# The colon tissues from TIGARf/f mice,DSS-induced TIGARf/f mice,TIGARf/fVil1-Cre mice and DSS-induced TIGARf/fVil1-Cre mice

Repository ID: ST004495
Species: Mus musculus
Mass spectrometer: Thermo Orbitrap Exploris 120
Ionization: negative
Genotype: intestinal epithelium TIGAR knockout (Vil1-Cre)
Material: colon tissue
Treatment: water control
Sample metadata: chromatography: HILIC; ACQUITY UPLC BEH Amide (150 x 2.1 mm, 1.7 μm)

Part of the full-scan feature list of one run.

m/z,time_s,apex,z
220.920,181,3.4e5,-
203.905,181,1.6e5,-
572.312,181,5.0e5,1
533.253,181,1.5e5,-
823.561,181,8.3e5,1
922.579,181,7.5e5,1
816.530,181,6.5e5,-
451.328,181,5.1e5,-
187.051,181,4.6e5,-
201.907,181,3.4e5,-
148.040,181,2.2e5,-
565.322,181,2.1e5,-
531.254,181,1.8e5,-
841.534,182,2.7e5,-
368.241,182,2.6e5,-
93.398,182,2.4e5,-
925.550,182,2.1e5,1
870.616,182,1.9e5,-
928.526,182,1.8e5,-
898.533,182,1.4e5,-
581.392,182,1.3e5,-
160.041,182,1.6e5,-
920.564,182,1.6e5,1
197.808,182,1.5e5,-
149.987,183,2.0e5,-
821.549,183,1.7e5,-
176.998,183,1.6e5,-
766.540,183,1.6e5,-
429.258,183,2.2e5,-
826.558,183,2.0e5,1
836.546,183,1.6e5,1
174.992,184,5.3e5,-
925.600,184,2.0e5,-
392.964,184,1.7e5,-
85.004,184,1.1e6,-
845.564,184,6.5e5,1
825.576,184,3.3e5,1
812.545,185,5.0e5,1
924.594,185,3.8e5,-
818.539,185,3.8e5,-
